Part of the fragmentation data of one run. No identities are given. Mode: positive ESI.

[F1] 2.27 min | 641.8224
101.070 5
110.071 17
148.088 6
155.094 7
166.062 12
196.090 5
207.125 7
217.119 41
218.120 4
221.103 4
235.120 19
241.113 8
252.081 10
259.136 4
266.125 12
269.108 37
270.110 6
276.108 4
294.120 5
302.145 5
314.172 100
315.176 14
363.178 13
380.173 8
391.176 6
397.167 28
398.170 5
485.240 20
485.742 10
486.241 4
524.309 4
533.766 14
534.269 7
534.766 4
631.277 4
641.823 59

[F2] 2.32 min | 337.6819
84.042 9
84.078 5
116.067 8
130.046 19
136.072 13
143.114 76
144.117 4
147.072 22
171.108 15
227.096 14
233.122 19
244.122 100
245.124 7
261.116 15
268.159 5

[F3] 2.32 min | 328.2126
84.077 3
86.093 12
129.098 3
169.129 8
185.159 10
197.123 16
213.153 5
229.148 100
230.149 9
231.165 3
328.212 20

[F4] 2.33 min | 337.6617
84.040 8
130.043 17
136.069 12
143.110 75
144.114 4
147.069 20
171.104 16
227.091 12
233.117 21
244.117 100
245.119 8
261.110 15
268.151 5

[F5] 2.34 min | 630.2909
84.077 4
112.081 2
120.074 9
129.096 22
130.043 8
147.069 19
183.114 6
213.077 2
222.112 4
227.096 8
229.142 5
240.122 7
244.117 68
245.118 9
255.096 4
258.147 2
272.121 5
304.149 3
309.176 3
359.190 3
369.172 6
387.181 5
391.178 8
484.232 2
630.291 100

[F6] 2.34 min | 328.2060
86.092 9
129.095 4
136.068 10
139.117 6
167.107 4
169.124 10
185.154 7
195.102 9
197.119 15
229.143 100
230.147 8
244.154 3
328.206 22

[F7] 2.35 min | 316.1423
84.038 14
84.074 10
86.090 6
101.064 4
102.047 5
104.045 17
112.078 15
115.079 4
120.072 11
129.093 17
130.041 12
140.071 3
141.092 6
147.066 5
157.098 3
180.094 4
183.111 16
188.081 15
195.063 5
200.136 18
201.110 4
202.076 4
213.072 14
222.108 4
227.095 13
229.138 31
230.139 3
240.116 8
255.090 8
272.115 100
273.119 11
292.142 4

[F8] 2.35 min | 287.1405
112.078 17
113.062 5
116.062 100
117.065 5
120.072 13
127.078 16
142.087 34
155.070 9
156.083 3
157.098 6
169.097 15
186.122 26
197.089 9
214.114 72
215.117 5
217.120 3

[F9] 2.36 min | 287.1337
112.076 18
113.060 6
116.060 100
117.061 5
120.069 14
127.075 14
142.084 30
155.067 6
156.077 3
157.094 5
169.091 11
186.118 22
197.085 7
214.110 70
215.113 6
217.113 3

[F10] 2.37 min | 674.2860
130.037 8
136.061 6
143.105 7
147.062 24
171.097 4
227.082 6
233.107 15
244.106 100
245.108 13
261.098 8
268.139 6
431.185 4
504.196 70
505.197 17
674.285 16

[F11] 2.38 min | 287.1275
86.087 6
110.058 4
112.074 14
113.058 6
116.056 100
117.058 5
120.067 20
127.071 16
142.081 29
155.063 5
156.075 4
157.094 4
169.089 12
186.113 20
197.081 6
214.105 56
215.107 5

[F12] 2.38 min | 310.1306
84.035 3
84.071 18
104.041 73
106.036 3
116.057 6
120.067 16
129.088 9
130.071 6
147.095 16
199.091 4
217.108 17
226.130 8
244.137 100
245.100 14
286.134 7
300.134 4

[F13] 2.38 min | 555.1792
86.086 4
120.066 5
130.034 7
136.060 7
147.059 17
169.114 5
183.128 13
211.119 14
227.076 4
244.101 100
245.086 36
246.089 3
283.112 3
310.177 6
343.158 6
440.199 3
553.269 59

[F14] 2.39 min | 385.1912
86.084 9
127.069 17
155.061 16
169.110 4
215.109 100
216.113 8
268.129 5
272.123 34
273.124 3
339.192 3
385.191 9

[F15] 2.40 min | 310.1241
84.069 15
86.085 4
104.038 69
106.033 4
116.053 9
120.063 15
129.084 12
130.069 6
147.092 17
199.087 4
217.104 12
226.124 8
238.098 4
244.132 100
245.096 14
245.131 8
279.078 4
286.127 7

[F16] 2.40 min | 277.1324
84.033 57
84.067 11
86.084 73
87.087 6
98.046 14
101.057 10
107.034 4
110.053 4
115.070 9
116.051 4
120.064 9
126.030 5
129.086 9
130.031 63
134.081 4
136.057 16
137.051 3
147.055 22
169.109 31
170.111 6
183.124 48
184.130 5
190.112 8
197.103 17
197.139 5
198.103 6
211.116 100
212.116 8
214.126 4
215.109 8
227.072 39
228.073 5
244.094 51
249.124 5
262.066 4
264.168 4

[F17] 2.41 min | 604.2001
116.052 9
136.054 20
137.056 2
169.106 18
170.108 2
197.097 10
201.093 2
227.067 15
228.070 2
229.082 4
233.091 13
234.094 2
245.075 5
261.082 18
262.085 2
326.118 9
327.122 2
344.129 2
360.135 16
361.136 3
441.164 10
442.168 3
461.165 5
462.166 1
489.156 43
490.159 11
491.163 2
507.162 1
604.200 100

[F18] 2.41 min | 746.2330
84.067 2
120.060 1
129.082 3
130.065 2
139.065 1
147.090 5
167.055 10
168.058 1
176.009 1
178.022 2
195.045 7
196.048 1
215.084 1
217.099 20
218.102 3
226.119 4
231.042 1
244.127 22
245.089 2
245.130 3
259.033 10
260.035 2
264.092 2
292.082 2
391.169 1
411.137 3
412.142 1
486.191 1
488.208 2
503.113 1
575.186 1
682.244 9
683.245 3
684.250 1
743.266 1
746.233 100

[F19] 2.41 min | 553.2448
86.082 6
120.061 12
130.028 7
136.053 13
147.053 18
169.107 4
183.120 16
211.111 16
227.066 6
244.091 100
245.075 53
246.077 7
283.099 4
310.164 7
343.143 7
440.180 4
553.245 70

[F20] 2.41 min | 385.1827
86.082 12
127.067 17
155.058 16
169.106 5
215.105 100
216.107 9
268.122 6
272.117 38
273.120 4
385.183 10

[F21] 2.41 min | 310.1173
84.031 10
84.067 33
86.082 17
91.038 9
98.045 6
104.036 100
105.036 6
106.027 4
116.052 29
120.060 26
129.079 14
130.030 12
130.063 8
136.056 7
147.088 25
151.063 7
165.083 6
166.071 5
183.123 6
199.082 12
201.107 4
206.066 4
210.096 5
212.103 5
217.098 21
219.113 4
226.118 11
228.067 4
228.110 5
238.093 13
244.126 96
245.091 13
245.130 10
251.088 7
279.071 7
286.126 12

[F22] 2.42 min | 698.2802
129.078 3
143.092 8
155.055 4
171.081 12
183.116 65
184.120 9
197.091 4
199.070 8
211.106 43
212.108 4
215.099 10
217.079 58
218.081 7
244.085 4
268.118 13
294.126 11
312.136 56
313.138 7
314.110 4
318.108 32
381.182 9
383.161 8
454.221 4
464.203 6
482.210 74
483.212 18
528.207 100
529.209 27
530.209 3
695.284 7
696.283 4
698.280 33

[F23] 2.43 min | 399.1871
86.080 6
139.061 4
143.092 9
171.082 5
183.116 7
215.099 4
229.113 100
230.117 12
266.064 13
284.108 3
351.137 10

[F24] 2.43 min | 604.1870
84.030 4
84.065 4
86.082 8
116.049 15
129.078 5
136.051 32
137.053 6
169.103 35
170.108 5
174.036 6
181.065 6
183.116 3
185.130 3
197.092 18
209.055 3
226.079 4
227.063 20
229.076 5
229.110 5
233.087 15
234.090 3
244.087 4
245.069 8
261.076 19
262.078 3
314.113 5
326.112 12
360.128 16
361.132 3
441.156 8
442.153 4
461.150 4
489.144 45
490.148 10
601.194 3
604.187 100

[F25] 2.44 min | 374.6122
84.027 10
84.063 10
102.033 9
104.032 11
120.056 9
122.035 5
129.076 8
130.059 8
140.041 5
147.083 14
167.047 69
168.049 4
185.054 36
215.041 14
217.089 19
226.110 9
233.048 37
234.050 5
243.031 4
244.116 100
245.113 13
261.037 4

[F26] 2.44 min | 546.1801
86.079 4
116.047 18
136.047 27
143.088 13
171.077 8
215.095 6
233.081 52
234.084 7
244.079 3
261.070 91
262.073 13
268.110 15
279.078 11
376.110 100
377.112 21
403.154 4
431.140 6
546.178 4

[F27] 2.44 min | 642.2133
84.028 3
86.079 6
101.050 4
115.062 15
118.062 5
143.090 7
167.049 3
183.111 4
195.037 3
198.083 12
212.060 6
213.045 3
226.073 33
227.074 4
229.073 5
230.069 4
241.034 4
245.063 4
258.057 5
268.113 4
355.089 14
357.101 9
396.142 4
454.135 3
455.124 6
472.143 100
473.147 25
525.158 10
526.160 4
640.235 6
642.217 16

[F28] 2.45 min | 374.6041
84.025 10
84.061 13
86.077 4
94.044 3
102.032 9
104.029 11
116.044 5
120.054 13
122.033 6
129.072 10
130.057 10
139.055 3
140.040 6
147.079 18
167.044 69
168.047 5
185.051 36
215.037 12
217.085 23
226.104 7
233.043 38
234.045 3
243.024 5
244.110 100
245.084 10
245.110 13
340.058 4

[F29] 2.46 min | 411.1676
83.042 8
86.077 5
98.074 6
112.086 7
116.044 3
139.092 25
141.107 5
153.068 34
167.080 18
169.095 22
181.057 10
195.069 30
196.070 4
197.084 36
211.099 4
215.091 100
216.094 10
294.117 5
298.109 53
299.113 5
365.171 4
411.168 23

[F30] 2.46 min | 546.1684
86.077 9
116.044 6
119.021 3
136.045 37
143.085 3
183.109 18
189.081 6
211.097 15
215.092 6
233.075 9
235.090 9
244.074 4
261.063 13
263.081 5
268.106 3
286.112 100
287.114 12
376.103 17
377.103 4

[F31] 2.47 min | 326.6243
84.023 6
86.075 38
115.058 4
130.017 15
147.040 23
169.092 25
185.119 42
186.121 4
191.100 5
197.080 16
211.092 4
213.107 18
227.047 16
244.069 100
245.072 8
310.136 15

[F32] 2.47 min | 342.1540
86.075 13
183.103 8
211.092 12
229.098 100
230.102 8
342.153 19

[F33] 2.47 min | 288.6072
83.041 4
86.075 26
95.037 3
110.044 100
111.046 6
116.042 68
138.032 5
178.090 27
211.092 4
223.100 42
224.102 4
251.089 41
252.093 3

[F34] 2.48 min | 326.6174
84.022 7
86.073 32
130.015 14
147.037 22
169.088 22
185.115 41
186.118 3
191.096 4
197.075 16
211.086 4
213.102 18
227.042 14
244.064 100
245.066 9
310.129 14

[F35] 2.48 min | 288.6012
86.073 28
95.035 4
110.041 100
111.044 6
116.039 76
117.041 4
138.029 4
178.086 23
223.095 42
224.099 5
251.083 43
252.085 5

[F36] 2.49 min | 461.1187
110.041 5
157.055 10
205.046 14
223.095 3
229.093 100
230.095 11
233.033 4
251.082 5

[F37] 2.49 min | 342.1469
86.073 20
110.042 3
132.068 4
183.100 12
211.088 12
229.092 100
230.093 6
342.145 18

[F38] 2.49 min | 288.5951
86.071 30
110.039 100
111.042 5
116.037 84
117.039 4
138.026 4
161.062 4
178.082 20
183.097 4
206.069 4
223.091 51
224.092 6
251.077 60
252.080 7

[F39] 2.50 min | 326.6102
84.020 4
86.071 40
128.069 10
130.012 15
147.034 20
169.084 24
183.096 4
185.112 45
186.115 3
191.091 5
197.072 17
198.069 3
211.083 3
213.063 5
213.099 17
217.056 5
227.037 17
244.058 100
245.058 8
310.123 15

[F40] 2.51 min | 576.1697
86.069 4
110.037 41
111.040 2
116.034 13
138.023 5
178.078 35
179.081 4
183.092 28
184.094 3
206.065 4
211.078 39
212.081 4
223.086 45
224.089 6
229.082 6
251.072 69
252.075 9
326.105 74
327.108 14
433.156 2
439.154 6
461.142 27
462.144 7
576.170 100

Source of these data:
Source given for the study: Escherichia coli
MS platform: maXis 4G
Preparation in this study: Culture supernatants from TSB overnight cultures at 37 C, solid-phase extraction (Oasis HLB, methanol elution); reverse-phase C18 UHPLC, positive-mode qTOF MS/MS (Bruker), 13 min gradient.
Material: culture supernatant
Extract: solid-phase extraction, methanol eluate
Medium: tryptic soy broth
Title: AMG Bloom Attack
